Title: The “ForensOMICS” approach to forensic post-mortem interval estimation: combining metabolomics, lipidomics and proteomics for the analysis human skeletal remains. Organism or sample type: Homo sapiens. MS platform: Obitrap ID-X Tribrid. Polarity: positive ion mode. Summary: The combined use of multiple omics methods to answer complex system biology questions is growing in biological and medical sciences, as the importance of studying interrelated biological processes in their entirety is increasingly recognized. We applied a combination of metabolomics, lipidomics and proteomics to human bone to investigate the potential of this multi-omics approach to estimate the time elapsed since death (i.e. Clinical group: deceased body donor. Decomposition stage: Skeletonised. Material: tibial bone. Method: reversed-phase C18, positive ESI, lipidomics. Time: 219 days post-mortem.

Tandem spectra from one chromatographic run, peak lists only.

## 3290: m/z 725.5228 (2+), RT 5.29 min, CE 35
133.086 63
134.089 9
173.460 100
177.113 28
189.665 9
221.139 14
269.427 10
455.466 9
498.038 10
648.715 10
727.026 11
873.390 9
969.098 10
1126.828 11

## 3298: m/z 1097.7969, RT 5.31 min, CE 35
120.081 27
163.033 26
163.996 27
202.096 27
288.059 30
299.363 37
303.723 30
526.855 35
582.295 43
631.125 38
657.397 100
675.410 83
821.683 39
1031.849 36

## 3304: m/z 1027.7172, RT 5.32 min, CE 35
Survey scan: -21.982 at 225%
143.976 2
190.883 2
215.193 2
230.861 2
480.891 2
983.692 3
999.727 3
1009.707 4
1027.716 100

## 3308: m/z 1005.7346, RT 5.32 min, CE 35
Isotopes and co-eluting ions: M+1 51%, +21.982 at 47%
158.813 7
186.922 10
240.135 10
281.250 9
338.893 10
380.203 10
481.459 10
486.302 9
517.921 10
540.316 32
558.326 100
922.231 10
987.725 33
1005.733 38

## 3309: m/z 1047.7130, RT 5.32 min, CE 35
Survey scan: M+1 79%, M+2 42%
120.081 20
187.145 6
207.113 12
231.113 10
313.148 8
318.146 18
403.236 16
431.231 13
550.302 8
564.283 11
578.298 44
582.294 38
596.309 100
800.810 7

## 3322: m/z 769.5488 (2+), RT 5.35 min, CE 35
133.086 100
173.458 100
177.112 57
199.125 10
221.139 26
309.192 10
402.611 10
430.332 11
543.415 18
656.498 34
706.607 18
761.538 11
1257.910 14
1300.928 14

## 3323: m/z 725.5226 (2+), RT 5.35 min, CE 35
133.086 100
134.090 11
173.457 64
173.466 15
177.112 53
199.126 12
221.139 20
341.343 11
718.011 9
961.599 9
1005.620 11
1125.832 11
1169.863 12
1213.881 12

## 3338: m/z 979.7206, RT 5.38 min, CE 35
98.063 11
133.868 14
176.165 17
189.165 16
286.341 17
340.317 17
424.716 22
443.785 20
467.027 18
499.988 20
540.316 42
558.325 100
961.706 24
979.710 36

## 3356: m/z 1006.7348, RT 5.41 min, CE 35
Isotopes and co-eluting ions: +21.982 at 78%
150.861 33
188.989 36
266.710 45
381.677 38
411.856 40
413.833 43
478.806 44
542.295 46
558.327 55
559.326 100
628.932 38

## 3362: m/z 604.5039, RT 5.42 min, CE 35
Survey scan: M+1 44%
150.123 1
177.128 1
248.861 1
263.165 1
443.242 1
586.494 3
604.506 100

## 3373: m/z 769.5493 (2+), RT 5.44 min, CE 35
133.086 100
147.344 15
147.354 33
147.365 28
147.373 15
173.458 80
177.112 55
221.139 28
341.344 17
430.331 18
497.409 16
543.415 52
656.499 99
739.574 17

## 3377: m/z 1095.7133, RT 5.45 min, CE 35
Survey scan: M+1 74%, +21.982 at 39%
120.081 58
207.113 11
233.166 8
318.146 16
403.236 15
431.230 12
434.979 9
472.414 10
524.771 11
578.297 41
596.309 100
688.500 9
751.522 9
1095.709 22

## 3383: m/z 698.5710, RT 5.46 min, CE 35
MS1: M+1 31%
89.061 4
115.088 36
116.072 20
133.098 8
172.109 7
259.171 4
311.297 5
314.373 4
324.894 4
336.178 4
404.333 4
440.352 6
698.575 100

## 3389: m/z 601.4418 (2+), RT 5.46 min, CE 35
133.086 73
134.089 28
173.455 56
173.464 100
177.113 18
239.212 17
260.914 19
270.844 19
417.261 30
516.247 18
609.682 21
733.361 17
753.187 21
1075.163 19

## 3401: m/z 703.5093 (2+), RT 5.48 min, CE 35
125.000 2
133.086 2
171.955 1
173.460 16
184.074 100
448.719 1
544.843 1
551.867 1
687.544 2
705.557 25
705.618 2
738.730 1
1035.520 1

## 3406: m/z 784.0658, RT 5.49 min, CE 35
89.060 100
90.966 43
94.894 42
153.905 58
185.094 74
185.829 67
460.900 86
652.750 93

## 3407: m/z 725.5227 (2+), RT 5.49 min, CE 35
133.086 29
173.454 8
173.463 31
177.112 13
178.116 4
221.138 7
264.438 4
314.959 3
537.489 100
717.510 4
822.602 4
1081.804 6
1214.873 5
1367.950 4

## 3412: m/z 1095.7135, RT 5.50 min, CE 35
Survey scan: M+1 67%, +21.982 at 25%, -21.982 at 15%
120.081 39
143.116 6
166.989 8
179.888 6
235.108 9
300.137 9
318.145 22
511.886 8
578.297 41
596.309 100
872.717 9
1023.658 7
1064.137 8
1095.709 27

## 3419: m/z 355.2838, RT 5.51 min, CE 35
71.090 19
72.015 22
127.128 22
139.969 24
355.283 100

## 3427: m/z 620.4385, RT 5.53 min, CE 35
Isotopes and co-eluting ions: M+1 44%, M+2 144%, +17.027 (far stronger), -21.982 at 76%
87.044 15
89.060 38
121.065 15
133.086 29
177.112 14
192.228 14
227.201 28
233.190 26
246.127 12
277.217 25
297.250 12
601.848 11
603.411 31
620.441 100

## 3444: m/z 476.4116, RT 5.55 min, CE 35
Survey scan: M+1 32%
71.086 5
85.101 4
89.060 4
151.076 10
152.079 5
167.070 26
168.074 22
169.076 9
194.090 4
207.101 4
208.106 4
415.346 4
432.357 10
433.360 100

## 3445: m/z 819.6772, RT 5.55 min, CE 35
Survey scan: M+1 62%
199.181 16
227.175 12
245.186 100
246.190 24
358.273 12
405.288 11
501.441 16
502.447 34
529.437 29
530.441 42
643.534 14
661.535 45
746.626 22
774.617 28

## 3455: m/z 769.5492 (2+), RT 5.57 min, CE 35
131.070 10
133.086 100
173.461 64
177.112 51
199.125 9
221.139 23
265.165 11
341.343 13
385.369 15
656.498 9
761.535 11
1004.621 9
1169.858 10
1256.902 9

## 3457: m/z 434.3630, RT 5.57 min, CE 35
71.085 22
72.089 18
152.078 18
167.070 27
168.074 59
169.075 37
172.908 17
229.795 20
268.048 17
277.819 18
400.327 17
432.236 17
434.362 100

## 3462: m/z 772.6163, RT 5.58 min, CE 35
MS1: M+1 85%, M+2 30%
86.097 58
87.044 42
89.060 100
95.085 30
103.039 48
114.032 41
117.091 39
227.200 67
365.287 63
469.354 59
692.021 70
749.078 64

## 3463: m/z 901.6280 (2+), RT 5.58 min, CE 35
147.344 30
147.353 54
147.363 38
147.373 27
147.383 25
151.525 18
153.485 17
173.456 100
173.466 47
192.833 19
224.069 20
640.793 21
707.296 21
728.395 25

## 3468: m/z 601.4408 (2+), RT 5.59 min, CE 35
133.086 75
173.460 100
177.113 20
222.143 14
368.362 13
416.259 14
417.260 17
503.165 13
585.448 14
603.584 79
780.643 16
838.795 12
915.226 16
1167.075 13

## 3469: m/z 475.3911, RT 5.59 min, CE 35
151.076 12
167.070 42
172.001 9
176.195 9
207.102 12
210.212 10
224.068 10
426.098 12
431.353 100

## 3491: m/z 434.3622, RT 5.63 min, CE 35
89.931 38
102.078 41
110.089 35
139.969 42
168.074 51
169.075 54
181.064 47
212.980 40
263.995 49
282.987 35
315.377 36
326.800 40
372.137 38
434.362 100

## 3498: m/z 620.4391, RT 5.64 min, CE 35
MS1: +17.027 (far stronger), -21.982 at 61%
89.060 27
121.065 22
133.086 14
165.092 8
227.201 14
233.190 14
277.216 18
360.792 8
491.292 9
567.209 8
571.885 8
603.413 24
603.905 7
620.443 100

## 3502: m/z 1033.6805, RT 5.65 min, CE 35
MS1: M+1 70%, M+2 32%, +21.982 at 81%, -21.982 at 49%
136.076 79
159.092 79
475.408 60
493.418 100
511.429 51
521.412 78
539.424 60
612.787 37
684.475 97
702.486 49
839.262 42
892.602 43
1005.683 83
1033.671 82

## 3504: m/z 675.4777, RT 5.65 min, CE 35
89.060 86
133.086 98
181.015 49
262.253 65
489.121 64
534.493 100

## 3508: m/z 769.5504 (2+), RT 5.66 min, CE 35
133.086 100
173.463 52
175.097 9
177.113 55
199.126 11
221.139 38
283.175 9
309.191 9
341.344 15
353.218 12
385.369 11
761.536 9
769.556 18
1004.620 14

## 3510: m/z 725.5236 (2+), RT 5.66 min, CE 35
133.086 37
173.454 17
173.464 45
177.113 19
222.141 6
490.676 6
509.494 12
537.489 100
538.492 17
560.847 6
661.140 6
1022.617 7
1102.857 6
1168.867 6

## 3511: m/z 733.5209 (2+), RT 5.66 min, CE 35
133.086 78
147.343 17
147.353 25
147.362 39
147.371 15
173.462 100
177.112 27
221.139 21
227.039 15
493.404 17
603.232 16
671.671 15
735.028 23
735.458 29

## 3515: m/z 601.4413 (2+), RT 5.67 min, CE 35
133.086 87
173.455 49
173.464 84
177.112 23
256.872 15
360.614 17
369.360 19
380.745 16
417.261 36
535.562 19
585.452 26
603.315 27
603.583 100
1027.077 19

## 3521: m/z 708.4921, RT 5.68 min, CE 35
89.060 30
133.087 23
227.203 35
277.218 20
327.079 13
383.144 36
439.208 55
495.271 100
551.335 60
551.498 13
607.397 74
663.460 82
691.468 13
708.501 87

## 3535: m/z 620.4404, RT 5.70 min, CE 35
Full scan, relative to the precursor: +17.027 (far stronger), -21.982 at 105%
89.060 32
121.065 10
130.884 9
133.086 37
146.143 10
233.191 16
277.217 27
317.167 10
494.383 11
603.411 30
620.442 100

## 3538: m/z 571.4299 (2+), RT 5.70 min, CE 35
133.086 75
134.090 11
173.461 100
177.113 28
327.202 14
371.230 13
555.438 36
555.526 11
573.363 17
573.438 14
573.537 30
633.650 12
1054.916 12
1076.750 14

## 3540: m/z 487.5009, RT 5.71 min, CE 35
76.035 2
140.935 2
282.906 3
288.924 3
291.279 2
487.500 100

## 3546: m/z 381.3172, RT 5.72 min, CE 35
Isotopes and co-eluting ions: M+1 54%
69.086 5
89.060 15
151.096 6
169.102 6
171.117 5
173.097 6
195.123 17
196.126 9
205.067 5
214.136 5
223.959 5
311.055 5
364.318 6
381.317 100

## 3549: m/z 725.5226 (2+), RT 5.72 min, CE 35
131.071 9
133.086 100
173.456 56
173.466 28
177.112 46
178.116 11
221.139 26
265.165 11
341.342 10
537.489 45
717.510 12
961.600 10
1125.828 14
1169.850 11

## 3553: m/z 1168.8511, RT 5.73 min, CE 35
116.939 30
128.069 31
157.861 36
251.022 45
296.218 42
377.288 40
630.368 51
647.379 97
648.378 100

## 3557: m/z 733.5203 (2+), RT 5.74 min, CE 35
133.086 19
173.461 100
185.831 12
197.813 12
243.755 13
471.496 12
473.858 12
511.746 15
563.504 52
735.484 20
735.557 41
819.898 12
960.113 14
1220.969 14

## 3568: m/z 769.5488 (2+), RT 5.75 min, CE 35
133.086 100
173.454 20
173.463 63
177.113 50
199.126 16
221.139 21
283.177 12
309.191 11
341.342 20
385.369 16
761.537 13
769.542 12
873.538 10
1004.621 10

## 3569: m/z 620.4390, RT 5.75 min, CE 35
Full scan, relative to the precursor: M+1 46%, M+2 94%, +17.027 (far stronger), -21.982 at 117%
89.060 26
133.086 28
147.080 8
160.882 8
177.113 12
227.201 10
233.191 18
242.725 9
277.217 24
288.223 8
314.751 9
359.411 9
603.412 27
620.442 100

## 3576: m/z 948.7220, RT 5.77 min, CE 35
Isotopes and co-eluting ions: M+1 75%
107.934 29
133.086 100
134.090 40
138.881 44
167.992 37
177.113 70
179.138 43
234.735 42
256.149 47
306.371 53
327.321 52
348.958 54
798.099 54
932.695 99

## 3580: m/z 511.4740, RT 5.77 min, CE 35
71.086 42
89.060 75
97.102 31
103.039 37
113.994 26
116.149 27
117.964 26
133.086 45
245.081 90
345.925 29
345.950 30
393.685 29
475.453 100

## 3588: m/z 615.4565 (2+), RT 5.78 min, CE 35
133.086 9
141.199 8
160.223 8
173.454 49
173.464 100
332.543 9
474.030 8
617.413 14
617.466 33
617.599 100
772.639 10
857.712 9
861.950 10
1156.295 9

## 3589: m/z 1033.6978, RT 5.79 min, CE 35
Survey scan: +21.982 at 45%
120.081 39
138.973 30
177.038 37
208.797 36
289.879 37
319.388 33
378.985 38
431.229 41
547.790 36
562.562 38
578.297 51
596.310 100
739.300 49
779.513 40

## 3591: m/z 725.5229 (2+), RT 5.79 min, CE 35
131.070 8
133.086 100
134.090 12
173.459 77
177.113 55
221.139 18
283.177 8
309.193 9
342.345 9
385.368 8
397.245 10
440.279 7
689.226 8
1125.834 11

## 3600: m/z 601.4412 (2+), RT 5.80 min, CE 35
117.091 16
133.086 93
142.457 12
165.174 13
173.455 91
173.465 100
177.112 40
221.139 28
242.380 13
288.484 13
426.146 15
488.242 13
762.189 13
922.297 14

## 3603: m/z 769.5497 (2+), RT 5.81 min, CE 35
131.070 11
133.086 100
173.463 79
177.113 53
180.359 8
185.817 8
199.126 13
221.139 13
271.008 9
341.343 18
352.473 10
761.036 11
769.548 22
1257.907 11

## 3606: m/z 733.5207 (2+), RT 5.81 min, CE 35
133.086 32
134.089 9
135.600 6
173.462 100
177.112 9
300.028 6
372.677 7
399.253 6
477.641 6
502.964 6
552.338 7
1172.037 8
1190.895 7
1222.520 7

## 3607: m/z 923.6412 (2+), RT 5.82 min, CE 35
163.891 15
173.463 100
179.865 16
232.100 15
339.727 16
862.178 21
935.704 18
992.646 17

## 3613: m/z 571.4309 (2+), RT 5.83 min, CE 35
133.086 100
134.090 18
147.344 20
147.354 38
147.364 36
147.373 20
173.456 55
173.465 42
177.112 42
373.235 22
555.439 55
573.360 17
573.534 47
786.427 16

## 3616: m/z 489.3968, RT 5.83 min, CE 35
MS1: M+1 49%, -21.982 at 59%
118.837 30
137.060 30
153.055 34
165.055 48
166.948 32
167.071 100
181.049 35
275.006 27
360.210 42
429.337 43
439.120 30

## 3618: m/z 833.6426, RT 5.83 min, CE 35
89.060 90
115.964 42
121.977 39
129.141 38
133.086 74
149.165 40
159.932 39
177.112 100
206.242 45
275.199 47
313.310 62
332.321 45
832.135 55
833.633 52

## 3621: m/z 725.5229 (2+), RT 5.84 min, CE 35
133.086 77
134.089 18
173.456 100
173.466 46
177.112 62
212.119 14
221.139 29
255.555 15
322.594 14
348.906 15
499.210 16
718.012 26
727.029 20
1167.850 19

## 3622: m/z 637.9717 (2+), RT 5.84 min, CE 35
133.086 12
173.460 100
508.242 7
567.253 8
572.775 9
639.502 10
639.581 19
697.434 8
747.320 8
777.220 8
827.812 8
981.949 11
988.810 8
1162.791 9

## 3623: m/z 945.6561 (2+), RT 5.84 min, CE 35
158.643 15
173.456 100
173.466 64
177.057 15
198.818 16
202.156 15
227.378 15
238.834 15
257.048 16
281.055 18
334.674 18
550.879 16
676.574 19
883.625 25

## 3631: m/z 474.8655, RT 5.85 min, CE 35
115.126 89
299.117 93
409.423 96
452.545 100

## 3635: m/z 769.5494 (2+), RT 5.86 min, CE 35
131.070 11
133.086 100
173.455 20
173.465 19
177.112 56
199.125 8
221.139 26
283.175 9
341.342 12
385.369 12
761.535 16
769.550 18
960.596 9
1048.649 8

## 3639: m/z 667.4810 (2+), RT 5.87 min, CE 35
133.086 87
169.832 10
173.458 100
173.467 19
175.097 12
177.112 62
181.021 14
221.139 20
251.666 18
252.869 10
357.338 15
388.902 13
464.222 11
606.496 12

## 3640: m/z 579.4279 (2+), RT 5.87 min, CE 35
133.086 100
173.459 97
177.112 26
221.138 20
225.593 10
265.165 11
313.312 15
334.566 10
428.383 10
450.277 15
641.994 12
696.438 14
874.059 13
931.340 11

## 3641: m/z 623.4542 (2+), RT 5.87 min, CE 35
133.086 33
173.460 100
177.112 23
221.139 12
249.580 12
258.558 10
357.340 10
377.992 10
410.790 9
417.458 9
426.714 10
785.494 10
1076.734 10
1158.625 12

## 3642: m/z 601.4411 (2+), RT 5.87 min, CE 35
133.086 69
134.090 20
134.475 11
173.462 100
177.112 38
187.863 12
221.139 14
342.966 14
358.117 11
391.444 11
588.524 12
627.646 11
652.739 13
674.033 15

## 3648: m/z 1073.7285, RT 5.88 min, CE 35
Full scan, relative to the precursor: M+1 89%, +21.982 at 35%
120.081 12
153.126 10
188.954 12
207.113 22
280.893 14
318.145 31
375.419 13
389.221 20
417.215 18
564.281 27
565.213 19
582.293 100
596.310 25
798.369 15

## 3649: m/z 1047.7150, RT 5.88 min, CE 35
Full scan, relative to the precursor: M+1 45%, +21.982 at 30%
120.081 20
207.114 13
235.108 11
271.004 6
310.981 6
318.145 14
336.156 10
389.220 13
417.216 7
511.114 6
564.283 28
582.293 100
591.537 6
818.019 7

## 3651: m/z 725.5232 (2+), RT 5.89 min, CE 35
133.086 45
134.090 11
173.460 100
177.113 22
199.628 6
221.138 10
229.059 6
285.939 7
354.693 7
1082.806 8
1125.830 8
1302.949 7
1361.871 9
1405.463 7

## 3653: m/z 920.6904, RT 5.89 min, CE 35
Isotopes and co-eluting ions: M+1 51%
100.853 32
116.144 37
125.921 43
133.086 100
133.822 43
154.801 49
159.188 46
382.863 67
390.703 65
456.865 60
589.473 66
593.815 73
771.576 66
847.290 64

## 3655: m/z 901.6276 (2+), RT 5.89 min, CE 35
147.334 29
147.342 33
147.353 40
147.361 63
147.381 22
147.409 23
147.491 23
173.455 49
173.464 100
224.173 22
325.284 26
334.475 25
377.192 24
493.566 24

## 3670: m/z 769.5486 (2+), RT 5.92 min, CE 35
133.086 81
173.459 100
177.113 46
193.666 7
221.139 18
268.898 8
341.343 17
353.217 9
385.370 15
489.984 7
539.577 8
761.541 14
769.546 15
933.953 11

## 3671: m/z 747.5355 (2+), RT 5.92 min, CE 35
133.086 89
134.090 12
173.457 100
173.466 21
177.112 39
184.074 17
197.382 10
243.741 10
341.344 11
385.368 15
484.370 14
731.543 22
749.529 20
1302.928 12

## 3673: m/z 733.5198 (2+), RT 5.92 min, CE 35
133.086 100
134.090 27
147.334 25
147.343 30
147.353 56
147.363 53
147.373 27
173.455 60
173.464 91
177.112 28
477.468 24
601.087 24
771.205 23
938.413 23

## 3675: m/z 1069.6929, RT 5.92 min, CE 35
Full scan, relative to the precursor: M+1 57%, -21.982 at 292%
118.969 30
157.999 29
292.322 42
352.166 48
683.268 45
753.102 41
923.631 100

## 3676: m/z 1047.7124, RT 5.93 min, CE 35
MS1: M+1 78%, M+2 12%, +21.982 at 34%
160.160 36
583.297 100
584.304 78
645.333 50
651.047 52
760.027 51

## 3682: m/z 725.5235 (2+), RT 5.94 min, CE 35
133.086 100
134.089 17
173.455 38
173.465 34
175.098 10
177.112 40
221.139 29
341.342 11
385.369 12
415.112 10
917.575 10
1125.829 10
1213.882 11
1257.908 12

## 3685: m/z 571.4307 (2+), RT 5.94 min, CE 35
133.086 100
134.089 18
147.338 16
147.349 20
147.358 42
147.378 19
147.388 15
173.462 83
177.112 43
221.139 17
373.234 19
555.438 38
573.363 21
573.445 22

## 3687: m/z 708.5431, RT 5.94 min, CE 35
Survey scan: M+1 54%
96.045 21
126.056 13
144.067 17
162.078 100
227.203 21
236.152 21
383.146 18
439.208 26
472.369 14
495.271 53
551.334 22
607.397 27
663.460 47
708.550 68

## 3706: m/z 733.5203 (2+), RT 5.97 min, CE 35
133.086 65
162.697 10
173.454 42
173.464 100
177.112 27
181.709 11
226.276 10
585.733 13
717.527 14
766.196 13
775.630 12
815.336 13
1014.090 13
1347.951 14

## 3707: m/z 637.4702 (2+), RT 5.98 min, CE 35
133.086 10
163.460 6
173.457 100
173.467 33
199.125 6
220.149 6
224.314 6
260.938 6
264.162 6
283.175 6
390.330 6
515.809 8
639.587 8
1131.072 6

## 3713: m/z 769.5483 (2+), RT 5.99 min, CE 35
133.086 100
173.456 88
173.466 60
177.112 46
199.126 13
221.139 35
341.343 20
385.368 14
761.033 15
761.538 13
769.549 22
1169.855 11
1213.878 12
1345.962 12

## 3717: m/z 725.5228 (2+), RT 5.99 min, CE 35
131.070 8
133.086 100
134.089 11
173.463 29
175.097 9
177.112 48
199.126 11
221.139 28
221.640 11
265.165 9
283.176 8
341.342 10
385.368 9
1125.828 13

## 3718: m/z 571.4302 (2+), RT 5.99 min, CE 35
133.086 100
134.090 25
173.456 98
173.465 71
177.112 43
283.175 21
371.229 26
372.233 36
373.236 22
463.162 21
555.438 63
573.362 23
573.441 21
606.184 19

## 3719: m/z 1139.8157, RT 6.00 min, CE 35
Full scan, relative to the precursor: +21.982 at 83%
254.953 29
398.698 28
436.404 35
500.868 30
592.373 29
639.281 31
643.384 72
644.385 100
661.394 63
662.398 53
792.537 30
796.929 32
1054.750 29
1064.487 27

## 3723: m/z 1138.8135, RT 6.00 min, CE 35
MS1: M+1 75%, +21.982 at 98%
120.081 18
183.113 16
187.144 12
188.866 10
209.023 11
212.940 11
215.263 10
582.293 11
603.482 10
625.371 16
643.382 100
661.396 49
674.105 12
690.682 12

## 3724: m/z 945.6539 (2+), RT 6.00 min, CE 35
156.801 9
163.271 9
163.411 7
163.647 8
173.456 100
173.466 61
196.622 9
230.825 9
247.591 11
261.988 10
264.938 9
495.155 9
518.645 10
1446.109 10

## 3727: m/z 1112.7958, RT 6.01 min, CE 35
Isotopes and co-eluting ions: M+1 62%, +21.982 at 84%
120.081 20
174.114 16
250.269 16
302.188 16
496.990 18
521.435 22
606.521 33
625.374 28
643.382 100
661.392 65
770.678 19
893.471 18
1065.955 20
1094.667 22

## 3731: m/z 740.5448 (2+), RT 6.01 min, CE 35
133.086 2
173.455 14
173.465 17
177.112 2
183.934 2
274.419 2
299.260 3
327.292 2
330.348 2
491.085 2
551.505 100
572.459 2
760.269 2
1434.017 3

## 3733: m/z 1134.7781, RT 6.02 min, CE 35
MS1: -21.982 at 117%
300.927 3
372.053 4
407.825 3
438.842 3
446.544 3
489.025 3
628.503 5
681.976 3
727.573 5
874.626 7
941.709 4
987.708 11
1087.644 4
1134.779 100
